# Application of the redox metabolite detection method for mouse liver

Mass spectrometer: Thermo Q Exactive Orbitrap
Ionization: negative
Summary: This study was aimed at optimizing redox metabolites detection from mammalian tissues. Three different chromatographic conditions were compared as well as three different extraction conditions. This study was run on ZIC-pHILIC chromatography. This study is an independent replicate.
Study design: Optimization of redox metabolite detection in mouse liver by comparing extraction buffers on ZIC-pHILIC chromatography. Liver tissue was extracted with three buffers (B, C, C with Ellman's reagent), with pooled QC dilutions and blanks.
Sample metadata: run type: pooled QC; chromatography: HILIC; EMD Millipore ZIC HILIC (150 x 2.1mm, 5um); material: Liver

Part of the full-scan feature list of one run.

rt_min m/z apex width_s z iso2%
2.71 256.046 7.2e4 13 - -
2.71 196.011 4.2e4 13 - -
2.71 149.994 4.1e4 13 - -
2.71 93.019 3.5e4 6 - -
2.73 138.020 3.0e5 13 - -
2.73 236.048 1.9e5 20 - -
2.73 131.071 1.4e5 22 - -
2.73 238.045 6.4e4 17 - -
2.73 127.077 5.0e4 75 - -
2.73 165.056 3.9e4 12 - -
2.73 133.994 3.3e4 31 - -
2.76 165.993 3.2e4 46 - -
2.78 261.937 7.6e4 12 - -
2.78 126.012 4.1e4 10 - -
2.78 253.051 4.1e4 15 - -
2.78 237.052 3.9e4 19 - -
2.78 227.140 3.6e4 33 - -
2.78 293.151 3.0e4 22 - -
2.78 180.034 2.9e4 12 - -
2.78 94.993 2.8e4 22 - -
2.81 170.001 3.7e5 13 1 32
2.81 114.936 9.2e4 7 - -
2.81 233.030 3.4e4 12 - -
2.81 93.019 3.3e4 8 - -
2.81 173.082 3.2e4 14 - -
2.81 121.983 3.2e4 24 - -
2.83 205.035 3.0e4 7 - -
2.83 154.015 2.9e4 9 - -
2.83 303.233 2.8e4 17 - -
2.86 430.109 8.9e4 18 1 -
2.86 429.116 6.3e4 20 - -
2.86 397.948 3.1e4 15 - -
2.86 115.004 2.9e4 42 - -
2.88 188.986 3.2e5 12 1 -
2.88 246.992 5.9e4 10 - -
2.88 98.001 4.6e4 14 - -
2.88 83.014 4.2e4 18 - -
2.88 204.051 3.8e4 11 - -
2.91 188.093 1.2e5 20 - -
2.91 172.958 1.1e5 76 - -
2.91 195.004 9.0e4 70 - -
2.91 178.999 4.9e4 27 - -
2.91 125.024 3.7e4 21 - -
2.93 428.112 2.9e5 23 - -
2.93 296.617 1.1e5 33 - -
2.93 156.067 9.2e4 18 - -
2.93 179.000 6.4e4 33 - -
2.96 144.030 9.2e4 18 - -
2.96 297.098 7.4e4 17 - -
2.96 149.994 4.1e4 8 - -
2.96 153.092 2.9e4 40 - -
2.96 96.985 2.8e4 52 - -
2.96 175.025 2.8e4 15 - -
2.98 228.010 9.1e4 14 2 -
2.98 297.119 4.4e4 15 - -
2.98 417.120 3.8e4 20 1 -
2.98 139.023 2.8e4 37 - -
3.01 190.054 2.0e5 18 - -
3.01 178.051 1.3e5 17 - -
3.01 173.082 3.3e4 11 - -
3.01 152.035 3.1e4 33 - -
3.03 179.992 4.6e4 40 - -
3.05 319.140 4.5e4 18 - -
3.06 117.056 2.9e5 8 - -
3.06 130.931 1.5e5 21 - -
3.06 123.902 1.3e5 32 - -
3.06 178.984 5.4e4 27 - -
3.06 204.913 5.0e4 29 - -
3.06 228.932 4.5e4 34 - -
3.06 196.867 4.4e4 14 - -
3.06 143.916 3.7e4 23 - -
3.06 114.020 3.1e4 24 - -
3.06 221.182 3.0e4 6 - -
3.08 76.970 3.0e5 148 - -
3.08 114.936 2.3e5 15 - -
3.08 105.936 1.6e5 24 - -
3.08 194.869 5.0e4 11 - -
3.08 201.113 4.0e4 24 - -
3.08 196.011 4.0e4 33 - -
3.08 132.868 3.6e4 17 - -
3.08 214.833 3.5e4 14 - -
3.08 133.994 3.5e4 6 - -
3.08 148.987 3.2e4 9 - -
3.08 205.035 3.0e4 10 - -
3.08 212.835 3.0e4 12 - -
3.08 93.018 2.9e4 9 - -
3.11 116.934 9.9e4 20 - -
3.11 174.041 8.2e4 17 - -
3.11 107.934 7.3e4 21 - -
3.11 132.929 5.1e4 23 - -
3.13 396.948 5.6e4 18 - -
3.13 245.093 4.0e4 17 - -
3.13 143.035 3.9e4 48 - -
3.13 381.230 3.8e4 28 - -
3.13 223.798 3.1e4 14 - -
3.15 284.956 3.1e4 39 - -
3.16 147.020 3.3e5 69 - -
3.16 100.986 2.4e5 117 - -
3.16 136.994 1.2e5 73 - -
3.16 459.912 7.1e4 27 - -
